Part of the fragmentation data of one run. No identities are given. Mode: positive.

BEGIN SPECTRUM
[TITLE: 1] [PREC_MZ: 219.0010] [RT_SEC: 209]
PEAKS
(95.9728, 37)
(96.9586, 60)
(96.9706, 14)
(128.9426, 10)
(135.9251, 39)
(137.9927, 9)
(138.9691, 11)
(139.9615, 19)
(141.0116, 90)
(142.0632, 12)
(159.8103, 14)
(161.0461, 43)
(163.9857, 25)
(164.0766, 13)
(169.9860, 11)
(172.0154, 10)
(177.0174, 10)
(177.0826, 26)
(178.0085, 31)
(179.0233, 10)
(181.0264, 12)
(181.0488, 12)
(192.0976, 18)
(201.0468, 100)
(205.0098, 9)
(205.0464, 12)
END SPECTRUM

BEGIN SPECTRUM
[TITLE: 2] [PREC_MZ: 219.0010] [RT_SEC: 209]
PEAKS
(77.0378, 34)
(88.1108, 11)
(95.9749, 46)
(96.9635, 100)
(98.9819, 15)
(99.9362, 15)
(108.9612, 14)
(128.9509, 79)
(131.0038, 13)
(135.9250, 43)
(137.9902, 22)
(139.9732, 22)
(141.0134, 40)
(143.0306, 14)
(144.0767, 19)
(145.0693, 10)
(148.0388, 13)
(160.0006, 35)
(160.1144, 13)
(172.0753, 17)
(175.0641, 17)
(178.0168, 41)
(179.0661, 10)
(179.9895, 25)
(182.0101, 18)
(194.0842, 21)
(201.0461, 45)
(201.0623, 17)
(202.0448, 31)
(206.1075, 16)
(207.0274, 10)
END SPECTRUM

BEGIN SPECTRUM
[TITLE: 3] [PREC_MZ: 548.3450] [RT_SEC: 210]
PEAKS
(59.8991, 39)
(89.0625, 19)
(89.9655, 22)
(121.9426, 21)
(132.0973, 42)
(165.9755, 68)
(185.0181, 26)
(213.2020, 22)
(259.2396, 44)
(276.2688, 49)
(277.2733, 32)
(314.1914, 37)
(330.1271, 26)
(331.0844, 24)
(348.8257, 25)
(379.2419, 24)
(382.9548, 100)
(443.8626, 35)
(445.9836, 26)
(471.0916, 31)
(500.8481, 27)
(504.2999, 28)
(506.5151, 30)
(508.8650, 34)
(509.3643, 70)
END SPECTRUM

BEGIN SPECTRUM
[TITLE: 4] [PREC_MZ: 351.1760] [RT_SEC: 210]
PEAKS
(147.0224, 17)
(164.8761, 24)
(184.0178, 18)
(185.0106, 21)
(186.9038, 26)
(193.9338, 20)
(194.0721, 23)
(194.0819, 59)
(207.0646, 19)
(216.8559, 32)
(218.0632, 17)
(224.9989, 14)
(229.1034, 18)
(229.9462, 14)
(230.8914, 38)
(236.9787, 21)
(242.8252, 23)
(254.8683, 52)
(258.8611, 18)
(265.0569, 16)
(266.8859, 31)
(267.0732, 100)
(268.9806, 17)
(270.9041, 22)
(271.1512, 47)
(271.7953, 56)
(273.1433, 31)
(275.0726, 17)
(275.1569, 31)
(282.1158, 17)
(292.1043, 19)
(292.9258, 34)
(310.0321, 14)
(310.1934, 22)
(314.1822, 16)
(332.2210, 17)
END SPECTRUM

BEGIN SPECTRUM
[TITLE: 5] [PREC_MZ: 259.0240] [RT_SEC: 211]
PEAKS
(55.0849, 10)
(101.0156, 10)
(127.0347, 48)
(132.9927, 12)
(133.0038, 58)
(142.8880, 10)
(143.0246, 15)
(145.0430, 16)
(152.9984, 9)
(153.0487, 78)
(155.0251, 12)
(168.9196, 13)
(169.0441, 27)
(171.0255, 43)
(171.0597, 74)
(189.0719, 15)
(192.1803, 10)
(197.0383, 59)
(199.0163, 8)
(201.8438, 9)
(205.2214, 9)
(215.0530, 18)
(215.0894, 100)
(216.0878, 8)
(221.1189, 8)
(227.0780, 9)
(231.2252, 9)
(241.0667, 97)
(242.0655, 12)
(243.0474, 11)
(248.7564, 9)
END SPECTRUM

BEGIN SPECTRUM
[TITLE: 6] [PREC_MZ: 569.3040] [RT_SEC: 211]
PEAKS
(113.0605, 21)
(149.1904, 23)
(164.0868, 17)
(259.0728, 53)
(260.0896, 16)
(272.1780, 19)
(278.2925, 29)
(280.9978, 31)
(285.1521, 34)
(289.3482, 15)
(321.0087, 17)
(332.8509, 33)
(334.1583, 16)
(335.0856, 44)
(345.0487, 22)
(384.0793, 14)
(392.4744, 19)
(397.2056, 100)
(398.2107, 20)
(402.7432, 22)
(406.3592, 20)
(413.2843, 16)
(414.4815, 20)
(415.2169, 74)
(434.8312, 24)
(446.0266, 24)
(447.2112, 19)
(455.0100, 16)
(493.9139, 21)
(495.1885, 33)
(496.1561, 17)
(509.2323, 27)
(527.2447, 19)
(530.0804, 15)
(532.0960, 66)
(552.3367, 15)
END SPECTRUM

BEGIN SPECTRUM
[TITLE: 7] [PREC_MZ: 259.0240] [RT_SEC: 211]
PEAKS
(103.0004, 11)
(127.0317, 19)
(133.0016, 34)
(134.9944, 9)
(141.0500, 7)
(143.0239, 5)
(145.0196, 6)
(145.0431, 7)
(147.0251, 11)
(153.0484, 50)
(155.0258, 16)
(169.0433, 34)
(169.1507, 6)
(170.0477, 14)
(171.0233, 24)
(171.0570, 52)
(172.0649, 11)
(175.9698, 5)
(187.0527, 10)
(189.0713, 5)
(197.0377, 68)
(200.9004, 5)
(211.0490, 5)
(213.0632, 7)
(215.0483, 8)
(215.0859, 100)
(223.9550, 10)
(241.0492, 9)
(241.0647, 38)
(242.0741, 6)
END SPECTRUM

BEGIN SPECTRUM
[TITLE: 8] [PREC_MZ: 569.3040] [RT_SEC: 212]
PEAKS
(113.0575, 19)
(114.0517, 12)
(175.9367, 11)
(208.0962, 18)
(215.0865, 12)
(225.1305, 28)
(243.0736, 10)
(261.0793, 21)
(285.1446, 10)
(300.9514, 17)
(301.0637, 21)
(312.9727, 13)
(315.0172, 13)
(343.0381, 12)
(344.9961, 19)
(397.2054, 100)
(400.9666, 16)
(410.8517, 12)
(415.2205, 12)
(431.8253, 14)
(435.0655, 14)
(435.0878, 10)
(438.8748, 22)
(441.7991, 10)
(442.0177, 26)
(442.9172, 10)
(453.9725, 14)
(463.5463, 10)
(468.2142, 11)
(493.5811, 13)
(525.0961, 32)
(528.6121, 14)
(530.3419, 20)
(551.2704, 13)
(552.9542, 11)
(569.2985, 27)
END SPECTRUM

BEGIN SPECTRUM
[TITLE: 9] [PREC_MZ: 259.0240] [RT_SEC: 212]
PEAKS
(99.0341, 6)
(100.0201, 10)
(102.9970, 23)
(105.0098, 10)
(127.0347, 18)
(133.0023, 39)
(141.0513, 6)
(143.0289, 13)
(145.0452, 21)
(147.0214, 24)
(151.0288, 12)
(153.0094, 9)
(153.0515, 63)
(155.0220, 17)
(155.0323, 15)
(160.9125, 7)
(169.0421, 64)
(171.0246, 20)
(171.0539, 27)
(171.0640, 34)
(172.0281, 8)
(172.0613, 8)
(176.9612, 6)
(187.0408, 18)
(187.0566, 17)
(193.0434, 7)
(197.0309, 15)
(197.0430, 58)
(211.0557, 10)
(213.0686, 19)
(215.0477, 16)
(215.0866, 96)
(216.0851, 14)
(217.0325, 8)
(230.0851, 6)
(241.0675, 100)
END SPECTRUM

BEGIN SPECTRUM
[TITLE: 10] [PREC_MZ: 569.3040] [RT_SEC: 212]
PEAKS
(113.0614, 42)
(114.0549, 28)
(226.1190, 14)
(243.1461, 15)
(259.0750, 25)
(285.1400, 52)
(288.0393, 19)
(293.1560, 19)
(294.1590, 34)
(297.2078, 14)
(314.9670, 24)
(333.0960, 16)
(337.1908, 17)
(349.2163, 14)
(350.1184, 18)
(353.1792, 31)
(368.9070, 16)
(375.7938, 20)
(382.2041, 14)
(382.9853, 19)
(394.1571, 25)
(397.2090, 100)
(402.7979, 14)
(407.0268, 25)
(408.5027, 16)
(415.2161, 18)
(419.9840, 16)
(428.3991, 18)
(440.0254, 26)
(460.1460, 15)
(489.3712, 16)
(509.9873, 22)
(531.3544, 14)
(542.8947, 14)
(551.7374, 22)
(553.1284, 21)
END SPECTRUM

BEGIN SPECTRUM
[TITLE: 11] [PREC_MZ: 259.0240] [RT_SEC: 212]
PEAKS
(105.0132, 6)
(109.0232, 7)
(115.0302, 6)
(127.0333, 34)
(132.0709, 9)
(133.0046, 41)
(134.9967, 9)
(143.0264, 8)
(145.0460, 30)
(147.0231, 6)
(151.0401, 11)
(153.0487, 82)
(155.0275, 42)
(163.0489, 7)
(166.0865, 6)
(169.0431, 42)
(170.0511, 5)
(171.0251, 19)
(171.0591, 41)
(173.0359, 9)
(174.1658, 6)
(175.9542, 10)
(179.0263, 7)
(187.0498, 6)
(189.0320, 6)
(197.0380, 45)
(198.0431, 12)
(199.0198, 13)
(202.9274, 9)
(205.0988, 6)
(211.0572, 11)
(215.0865, 99)
(216.0890, 10)
(241.0661, 100)
(241.0900, 7)
(242.0641, 10)
END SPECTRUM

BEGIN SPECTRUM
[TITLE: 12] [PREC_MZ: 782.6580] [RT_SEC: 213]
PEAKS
(62.0473, 7)
(65.8984, 6)
(84.9046, 6)
(96.8959, 9)
(116.9527, 8)
(119.9005, 6)
(168.9445, 10)
(178.9249, 11)
(184.0736, 100)
(218.1241, 15)
(224.2521, 7)
(225.2053, 12)
(235.2757, 8)
(246.9880, 6)
(277.0273, 7)
(296.0930, 6)
(351.3712, 7)
(353.4005, 6)
(369.7450, 6)
(440.1658, 6)
(440.7845, 6)
(445.4985, 16)
(506.9786, 6)
(552.7289, 7)
(571.1435, 6)
(576.5699, 6)
(584.3420, 7)
(592.8919, 11)
(629.6436, 6)
(629.8516, 6)
(695.0934, 7)
END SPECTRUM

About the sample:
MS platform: Xevo TQ MS
Run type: blank
Data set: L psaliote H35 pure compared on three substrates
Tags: Hyperparasite fungi
Repository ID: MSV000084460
